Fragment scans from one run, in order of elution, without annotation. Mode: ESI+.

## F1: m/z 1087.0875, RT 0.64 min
strong (>30%): 922.0101
medium (5-30%): 120.0815 166.0863 167.0870 490.2094 923.0070
weak (<5%): 146.0896 309.1414 311.1299 316.1519 326.1311 343.1965 599.2077 733.2572 924.9872

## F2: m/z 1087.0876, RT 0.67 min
strong (>30%): 166.0859 922.0078
medium (5-30%): 120.0793 923.0128 924.0062
weak (<5%): 211.1149 283.0548 285.1321 365.1670 367.1595 406.1863 416.0938 921.9054 923.1556

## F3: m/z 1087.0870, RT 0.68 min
strong (>30%): 922.0092
medium (5-30%): 120.0804 166.0862 167.0897 922.1321 922.1844 923.0087
weak (<5%): 143.1659 168.0994 471.2852 510.1888 513.1908 577.2488 580.2665 800.0461 851.1384 920.5931 924.0123

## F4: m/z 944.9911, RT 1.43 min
strong (>30%): 147.1175 354.1995 355.1130 367.1864 383.1454 446.1632 455.1900 487.1511 511.5593 527.2297 589.0869 608.2698 698.1234 719.0406 734.1567 738.1804 924.8019 942.5569

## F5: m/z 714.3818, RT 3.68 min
strong (>30%): 211.1426 244.1302 245.1251 326.2072 341.1825 470.2593 471.2631 714.3837
medium (5-30%): 155.0809 213.1227 217.1319 229.1552 274.0854 314.1725 327.2086 337.2251 365.2192 488.2560

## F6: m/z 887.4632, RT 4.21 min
strong (>30%): 480.2812 887.4614
medium (5-30%): 223.1116 229.1561 249.0834 337.2233 338.2253 344.1848 365.2170 383.2336 408.1882 481.2868 542.3817 555.7736 587.6982 627.3446 772.3940 773.4188

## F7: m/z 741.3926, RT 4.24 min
strong (>30%): 741.3947
medium (5-30%): 106.0576 116.0682 129.1024 198.8161 212.1001 227.1503 229.1516 230.1080 230.1549 244.1254 244.1679 296.1428 338.1487 356.1516 414.2165 438.2044 484.2379

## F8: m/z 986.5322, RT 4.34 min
strong (>30%): 480.2814 481.2829 724.4034 986.5342
medium (5-30%): 167.0777 230.1127 263.1371 326.2003 365.2184 627.3531 661.3216 725.3979 726.1215 844.5636 871.4755 872.4814 949.3905 984.4953

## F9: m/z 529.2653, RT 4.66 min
strong (>30%): 227.1181 255.1139
medium (5-30%): 114.0988 116.0350 127.0861 130.0639 171.0428 180.9847 183.1493 213.0229 228.1254 229.1200 229.1559 251.0200 256.1185 283.1075 284.1103 316.0092

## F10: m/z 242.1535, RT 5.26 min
strong (>30%): 184.0771
medium (5-30%): 92.9071 120.0433 143.0708 156.0772 158.0590 159.0677 160.0675 165.1101 167.0610 169.0843 172.0752 182.8210 183.0684 185.0803 186.0925 198.0917 242.1539

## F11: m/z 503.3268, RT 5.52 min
strong (>30%): 244.1703 260.1634
medium (5-30%): 242.1514 244.2859 245.1706 260.2159 261.1676 295.1923 312.9911 339.2190
weak (<5%): 84.0793 125.0695 159.0683 193.1555 211.0254 258.9841 263.1661 356.9771

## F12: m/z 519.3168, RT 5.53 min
strong (>30%): 260.1645 261.1671
medium (5-30%): 82.9059 124.1087 143.0137 159.0628 160.8971 188.8450 193.0781 198.0402 274.9366 302.9340 304.9996 318.8883 350.9110 409.4341 415.8993 423.4044

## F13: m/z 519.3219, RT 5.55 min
strong (>30%): 260.1646
medium (5-30%): 134.0052 143.0328 161.0384 161.9478 209.1958 259.9384 261.1673 262.2222 264.9915 273.0020 297.9414 319.0256 326.0529 349.9808 417.1978 424.4729 511.1233

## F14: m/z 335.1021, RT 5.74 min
strong (>30%): 162.0562
medium (5-30%): 68.0651 120.0488 130.9979 138.9797 144.0499 149.0236 163.0576 174.0601 189.9886 196.9479 202.0185 202.1061 203.9927 207.0534 224.1252 253.1944 335.1056

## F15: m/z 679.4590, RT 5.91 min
strong (>30%): 679.4589
medium (5-30%): 131.0033 151.0031 208.9659 209.1211 211.0025 228.9845 229.1169 281.0452 299.8317 420.2347 426.9544 439.9250 475.0777 557.0914 586.9212 611.8346 654.9036

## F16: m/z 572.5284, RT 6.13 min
strong (>30%): 437.1926
medium (5-30%): 112.9929 141.1088 149.0134 168.9820 181.1691 210.9591 260.9747 317.0063 338.0316 361.1585 386.1240 438.1999 438.2375 439.1880 526.5085 527.0166 547.0305

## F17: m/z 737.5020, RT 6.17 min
strong (>30%): 437.1922 737.5007
medium (5-30%): 88.0218 109.1009 208.0646 224.1433 224.1730 337.9879 344.1888 385.1600 438.1919 498.0801 519.2089 528.9751 558.9840 565.3848 565.5881 632.4611

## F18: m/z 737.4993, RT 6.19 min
strong (>30%): 437.1901 737.4965
medium (5-30%): 86.0928 117.1017 208.1047 269.1597 272.2603 276.9976 299.2194 320.9652 327.3322 341.0758 361.2343 438.1965 497.0470 507.8704 630.1735 635.8903

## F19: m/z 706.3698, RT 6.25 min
strong (>30%): 437.1947 438.1989
medium (5-30%): 205.9853 214.9510 222.2071 334.0598 355.2070 385.8354 394.9634 436.2801 437.2597 437.3187 440.2172 457.8748 530.8287 578.3820 591.5846 597.2941

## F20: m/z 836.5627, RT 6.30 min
strong (>30%): 294.1825
medium (5-30%): 292.1666 293.1727 295.1875 313.1882 565.3776 566.3815
weak (<5%): 134.8673 294.2246 297.0157 304.9546 310.1733 436.2589 442.2542 519.2042 638.0071 687.1681 761.8015

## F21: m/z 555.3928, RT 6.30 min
strong (>30%): 270.1866 272.1995 284.2013
medium (5-30%): 87.0416 140.9837 166.1232 186.0906 197.1294 225.0816 251.1174 260.2911 271.1895 273.2021 285.2012 286.1910 288.1956 289.1931 331.8939

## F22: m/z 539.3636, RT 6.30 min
strong (>30%): 270.1860 272.2012
medium (5-30%): 184.0765 271.1888 273.2050
weak (<5%): 62.0897 87.1065 98.0345 141.8868 184.9831 190.9269 190.9791 225.1204 274.2066 278.1267 372.1321

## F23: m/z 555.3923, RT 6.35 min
strong (>30%): 270.1841 284.2016
medium (5-30%): 116.9640 127.0874 171.8314 196.7947 214.9305 271.1861 272.1991 273.2040 282.1394 284.1632 284.2359 288.1967 296.8651 346.2016 375.1641 423.2044

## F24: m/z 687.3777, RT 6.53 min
strong (>30%): 353.1619 409.1887 410.1910
medium (5-30%): 133.0680 239.2343 260.1694 317.1475 318.1441 325.1420 335.1491 336.1598 344.0486 354.1556 363.6715 381.2180 411.1963 430.1562 595.3192

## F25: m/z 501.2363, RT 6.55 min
strong (>30%): 317.1447 335.1548 353.1617 409.1888 410.1977
medium (5-30%): 94.9435 124.0844 135.0058 136.0844 184.0435 189.0528 206.1078 296.9814 298.0753 354.1666 371.0975 372.0976 409.1327

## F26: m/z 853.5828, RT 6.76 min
strong (>30%): 808.0024 853.5894
medium (5-30%): 151.0108 175.1335 184.0732 233.1789 276.0587 286.1841 292.2354 295.0833 316.0055 380.1669 382.8304 544.0359 579.0559 730.4506 772.6711 807.0227

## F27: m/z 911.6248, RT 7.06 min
strong (>30%): 911.6281
medium (5-30%): 114.8729 162.0769 175.0313 229.1530 298.2160 317.2258 321.2037 350.2673 400.1396 429.1795 498.9632 538.2462 612.9366 690.4238 721.8207 815.8279 869.0424

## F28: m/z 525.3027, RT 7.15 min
strong (>30%): 379.2444 525.3050
medium (5-30%): 178.1289 183.0990 184.1062 187.0580 201.1097 210.9734 211.1366 235.0828 259.1761 260.9456 272.0042 297.1696 297.6908 317.7817 329.1560 380.2470

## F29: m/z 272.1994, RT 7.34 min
strong (>30%): 175.0615 184.0719 188.0688 272.1997
medium (5-30%): 104.0831 130.0832 146.0603 159.0676 160.0681 172.0768 175.0988 176.0686 182.0559 186.0905 202.0864 228.1460 232.1297 270.1852

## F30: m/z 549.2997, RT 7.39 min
strong (>30%): 379.1709 380.1767
medium (5-30%): 104.9916 126.0162 149.0169 202.1401 218.8181 233.1078 234.1155 241.1041 267.0308 294.2198 309.2359 350.1891 378.8384 379.2271 381.1680 394.1851

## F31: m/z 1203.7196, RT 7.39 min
strong (>30%): 527.3209 699.3920 700.3952
medium (5-30%): 95.0888 156.8082 197.1545 341.2665 354.4240 363.2923 385.2946 386.2950 525.5377 527.4854 528.3145 699.4973 701.3958 701.4646 703.2011

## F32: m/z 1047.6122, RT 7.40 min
strong (>30%): 543.2901 561.2947
medium (5-30%): 163.0578 232.8966 382.1541 419.9511 430.1766 460.2084 525.4055 527.3217 539.3137 544.3012 546.1661 547.3932 549.2990 562.2946 944.5475 1047.6161

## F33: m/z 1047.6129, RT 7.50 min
strong (>30%): 527.3196 539.3163 543.2870 549.3008 561.2906 1047.6235
medium (5-30%): 379.1789 409.1928 528.3198 529.3069 540.3271 541.3357 542.3055 544.2921 562.3024 563.2980 901.5544 902.5391

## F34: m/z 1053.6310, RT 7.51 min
strong (>30%): 549.2984 550.3035
medium (5-30%): 529.3359 543.2793 544.2896 549.2084 551.3053
weak (<5%): 380.1717 497.9687 501.1634 527.3229 528.3233 545.1568 546.2495 549.3937 550.4157 553.5943 562.2947

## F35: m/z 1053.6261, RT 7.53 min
strong (>30%): 549.3012 550.3022
medium (5-30%): 379.1751 380.1761 527.3134 528.3306 543.2872 549.4194 551.3090 561.2844
weak (<5%): 133.0588 245.0246 392.1591 546.2974 550.5092 562.3017 563.3046 565.2869

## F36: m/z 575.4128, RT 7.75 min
strong (>30%): 575.4138
medium (5-30%): 116.9876 163.0553 169.0260 205.1101 226.9945 231.1736 240.0784 245.0371 284.0827 342.2110 349.9771 379.1763 455.7289 507.4940 527.0107 568.3143 573.3726

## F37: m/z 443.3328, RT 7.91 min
strong (>30%): 270.1893 443.3304
medium (5-30%): 81.0700 81.0951 95.0520 140.1047 183.0471 236.1786 239.0959 239.2343 241.0981 283.2692 284.2671 317.1304 340.3163 399.2217 400.2272 417.0518

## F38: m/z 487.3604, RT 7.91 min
strong (>30%): 487.3616
medium (5-30%): 86.0947 132.1044 141.1183 191.0534 217.0808 230.1352 233.1089 248.0994 249.0930 251.1208 256.2341 256.2596 263.1245 355.1994 372.7538 415.2189 459.7354

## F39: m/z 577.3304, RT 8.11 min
strong (>30%): 379.1689 407.2026
medium (5-30%): 83.0037 129.9222 149.0152 202.0525 231.1555 233.1196 242.3033 273.1268 361.1623 380.1726 381.1700 408.2069 470.1726 556.5941 575.4162 577.3361

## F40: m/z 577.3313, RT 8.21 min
strong (>30%): 379.1700 407.2009
medium (5-30%): 104.9944 135.0013 149.0176 167.0419 185.1184 205.0846 210.8784 233.1175 238.1409 243.1351 261.1427 285.1694 380.1762 408.2044 575.4116 577.3284

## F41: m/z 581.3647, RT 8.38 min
strong (>30%): 435.3092 581.3654
medium (5-30%): 95.0869 97.0940 177.1408 187.0573 210.0276 211.1312 265.1780 266.1784 357.1913 383.2037 411.2346 412.2429 436.3173 519.2541 520.2466 579.3375

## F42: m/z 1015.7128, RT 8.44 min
strong (>30%): 685.4341 686.4348
medium (5-30%): 353.2702 357.1373 360.1502 472.2867 494.5322 565.0999 671.4173 685.5154 686.5529 687.4407 688.4367 689.4572 703.4365 704.4521 976.0370 976.9999

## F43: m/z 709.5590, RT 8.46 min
strong (>30%): 353.2658 354.2685 379.2810
medium (5-30%): 86.0337 217.1803 332.2874 351.2538 378.2963 378.3338 379.3237 380.2853
weak (<5%): 85.0263 153.0596 153.1320 334.2666 379.2370 644.3646 707.4147

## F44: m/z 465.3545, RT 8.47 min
strong (>30%): 465.3542
medium (5-30%): 86.0947 117.9659 125.0185 184.9505 204.9537 207.1022 247.1797 300.0590 311.2916 331.2172 352.8878 353.2260 368.3509 408.2568
weak (<5%): 203.0740 206.1250 338.9059

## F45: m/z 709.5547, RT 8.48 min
strong (>30%): 353.2640 379.2825
medium (5-30%): 44.9812 107.8731 136.0751 153.1384 196.8616 199.1723 242.9320 267.0992 297.1803 353.3090 377.2682 378.3383 380.2815 381.2859 445.1899 707.1634

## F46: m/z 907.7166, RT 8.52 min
strong (>30%): 465.3549 466.3587
medium (5-30%): 162.0769 164.0824 189.1293 247.1647 248.1745 353.2836 380.2859 419.3322 462.3261 465.2330 465.5289 574.2916 577.5253 599.8859 638.3337 862.0535

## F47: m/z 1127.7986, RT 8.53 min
strong (>30%): 465.3523 466.3597
medium (5-30%): 137.1043 274.9500 379.2783 407.3453 445.6512 465.3016 466.4343 467.3630 471.2768 569.3666 570.3704 581.3652 603.3367 643.0283 643.2955 679.4723

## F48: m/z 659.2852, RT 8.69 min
strong (>30%): 659.2877
medium (5-30%): 179.9084 186.1530 267.1263 338.0316 344.8269 413.2200 439.1952 465.3701 495.2633 535.2526 551.3233 582.2415 599.3650 607.3818 607.5054 656.4204 657.2763

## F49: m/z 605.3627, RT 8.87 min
strong (>30%): 407.2005 408.2041
medium (5-30%): 223.1401 262.0646 354.2220 379.1721 399.2533 406.1506 407.2571 409.2614 425.2023 435.2245 436.2424 445.2652 521.3934 603.4006 603.4584 605.3622

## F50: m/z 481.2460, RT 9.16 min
strong (>30%): 481.2449
medium (5-30%): 61.0912 121.8535 198.1493 211.0803 225.2038 254.0682 256.2338 275.0717 286.2275 298.0819 309.1799 348.7953 382.1653 425.1888 437.2640 478.3195 479.3263

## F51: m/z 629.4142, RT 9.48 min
strong (>30%): 117.0930 125.0251 200.1182 203.1298 225.1235 235.1592 264.8524 266.1401 308.1464 311.8283 320.1607 336.2395 364.2365 398.8245 416.2726 471.1387 476.2614 491.4165

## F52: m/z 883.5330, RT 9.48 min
strong (>30%): 883.5321
medium (5-30%): 175.0331 184.0732 239.2373 286.0764 415.1783 444.2423 445.7352 471.2423 472.2310 496.3291 527.2892 551.4940 553.5032 581.2297 599.2240 714.5137 740.4454

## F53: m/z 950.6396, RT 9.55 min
strong (>30%): 286.1812 288.1964
medium (5-30%): 87.0435 173.1394 285.2701 286.3153 287.1803 289.1968 291.1964 550.3742 551.4987 577.5167 745.3979 948.4272
weak (<5%): 188.0647 285.9622 289.2458 578.5108

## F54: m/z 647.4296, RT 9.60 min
strong (>30%): 534.3068 535.3000 647.4310
medium (5-30%): 87.0416 177.1011 189.1621 233.0969 238.0979 260.1661 262.1401 279.1565 320.1571 322.1628 386.7610 487.3311 524.4628 586.4101 645.4266

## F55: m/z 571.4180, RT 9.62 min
strong (>30%): 571.4150
medium (5-30%): 95.0849 102.0930 141.1560 144.0784 162.7939 163.1162 189.0063 203.0909 205.1228 210.0506 211.0977 223.1116 256.0908 298.8102 402.0665 442.4006 568.5654

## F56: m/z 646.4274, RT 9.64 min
strong (>30%): 234.1449 262.1377 646.4294
medium (5-30%): 64.9012 125.1273 223.0926 260.1622 280.1537 281.1605 387.9619 459.2538 474.2826 534.3067 535.3007 586.4050 587.4176 589.4147 644.4108

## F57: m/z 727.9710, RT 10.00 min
strong (>30%): 685.4318 686.4335
medium (5-30%): 187.1360 215.1430 229.1408 238.1038 244.1662 261.1672 287.6957 319.2099 465.1639 685.5098 687.4385 725.6063 727.9717
weak (<5%): 132.1019 133.0859 200.1172

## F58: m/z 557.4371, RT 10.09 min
strong (>30%): 557.4384
medium (5-30%): 87.0435 96.0937 97.0999 110.0310 135.1122 157.1189 185.1536 199.1554 270.1880 277.1199 300.8044 343.7758 347.7235 431.2206 540.8645 555.3578 555.4693

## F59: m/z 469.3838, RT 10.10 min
strong (>30%): 469.3860
medium (5-30%): 106.9624 141.0947 155.1796 162.9056 184.8886 192.8960 195.8504 212.2344 219.0976 267.2129 285.8076 308.8203 315.1827 397.1906 413.2570 450.9251 467.4396

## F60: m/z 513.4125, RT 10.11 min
strong (>30%): 513.4118
medium (5-30%): 256.2617 283.2621
weak (<5%): 102.0951 163.1087 223.9976 245.1961 257.2651 274.2758 280.8189 289.1986 315.1653 359.1895 399.2775 469.3577 493.6802 509.7001 511.3441

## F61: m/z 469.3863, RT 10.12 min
strong (>30%): 469.3866
weak (<5%): 89.0600 117.9401 123.1165 195.9034 218.9536 250.8595 258.2812 277.2889 284.2740 287.1739 336.8123 347.8869 398.1780 408.0522 426.2897 428.3032 460.6611

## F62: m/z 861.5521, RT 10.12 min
strong (>30%): 415.1761 416.1784 471.2395 472.2432 527.3031 528.3038 563.2244 581.2372 637.2976
medium (5-30%): 219.1738 619.2882 620.2822 675.3506 676.3513 693.3651 731.4174 732.4263 861.5648

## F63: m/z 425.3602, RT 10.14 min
strong (>30%): 425.3611
medium (5-30%): 125.1318 137.1299 203.1788 263.2470 311.2108 314.2481 320.0931 380.3917
weak (<5%): 85.0245 300.2725 355.0644 361.0755 381.3461 383.2467 396.2083 405.2458 422.3623

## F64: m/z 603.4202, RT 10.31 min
strong (>30%): 161.0586 389.2647 433.2896 600.4255 603.4256
medium (5-30%): 121.0627 191.1056 212.9358 225.0773 359.0084 390.2732 407.2852 434.2897 490.3103 493.2822 545.3748 601.4276 601.4761

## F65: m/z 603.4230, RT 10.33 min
strong (>30%): 225.0746 488.2954 490.3087 603.4270
medium (5-30%): 207.0630 234.1179 378.1942 389.2674 390.2702 407.2697 433.2914 435.2805 491.3109 493.2737 495.2856 545.3790 600.4163 601.4272

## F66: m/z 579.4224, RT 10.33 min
strong (>30%): 409.2943 579.4225
medium (5-30%): 80.9680 135.1180 144.0785 153.1275 181.9487 264.1282 313.3045 343.1312 352.7907 363.2509 381.2596 382.2707 392.2844 410.2994 534.4070 575.1926

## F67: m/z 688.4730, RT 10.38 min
strong (>30%): 551.5010 645.3693 685.4353 686.4473 688.4741
medium (5-30%): 181.1549 197.0876 262.0710 278.1434 286.1862 290.1423 549.4897 578.3816 626.4615 628.4638 629.4746 646.3623 685.2311

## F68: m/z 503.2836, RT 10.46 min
strong (>30%): 457.2744 503.2832
medium (5-30%): 90.9781 119.0848 136.0751 176.0735 201.0648 243.0187 245.1368 311.2950 321.9417 363.2053 372.7959 393.2229 429.2661 439.1870 501.1904 501.4263

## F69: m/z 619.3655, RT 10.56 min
strong (>30%): 617.4437 619.3633
medium (5-30%): 95.0849 184.8843 318.8458 357.0298 357.1950 390.2481 432.2984 447.3037 447.3774 468.0326 559.4161 573.3638 596.8805 602.2494 616.5814 617.5634

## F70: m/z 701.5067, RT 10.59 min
strong (>30%): 701.5046
medium (5-30%): 171.1389 186.1259 195.1472 206.1347 207.9183 215.1573 229.1380 233.1771 244.1666 247.1702 260.1732 429.2866 438.9536 698.4382 698.9496 699.4633 699.9611

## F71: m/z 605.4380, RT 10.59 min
strong (>30%): 391.2781 435.3026 603.4070 605.4341
medium (5-30%): 132.0997 137.1299 158.9714 159.1243 175.0323 207.1708 216.9167 263.1534 297.8522 298.9030 381.2528 407.2695 563.3586 584.9065

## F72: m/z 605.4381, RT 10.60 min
strong (>30%): 391.2821 407.2717 435.3092 603.4019 605.4377
medium (5-30%): 135.0013 146.0297 184.8932 202.9069 238.1532 408.2773 409.2897 524.2036 540.3700 566.4299 569.3671 573.5203 603.8973

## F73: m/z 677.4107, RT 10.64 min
strong (>30%): 677.4077
medium (5-30%): 177.0694 178.1371 198.9198 252.0509 260.1700 260.2072 268.8271 291.2134 318.9952 357.3607 380.2272 391.2544 451.3854 638.4595 657.6232 674.3058 675.4313

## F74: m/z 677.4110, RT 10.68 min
strong (>30%): 677.4125
medium (5-30%): 113.0945 188.1057 203.1223 214.8869 259.2021 260.1656 293.1641 324.9630 331.2174 351.9662 353.2130 389.0166 409.2014 433.2088 445.3076 537.4814 631.3956

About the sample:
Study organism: Homo sapiens
Instrument: maXis
Study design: Clinical bacterial isolates from cystic fibrosis patients were grown on Todd Hewitt agar and profiled by LC-MS. Runs include isolates of several species plus blanks and mixed controls.
Preparation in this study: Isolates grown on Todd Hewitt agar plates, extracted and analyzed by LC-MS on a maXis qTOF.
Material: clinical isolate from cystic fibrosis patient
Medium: Todd Hewitt agar
Title: CF Strains Todd Hewitt Agar
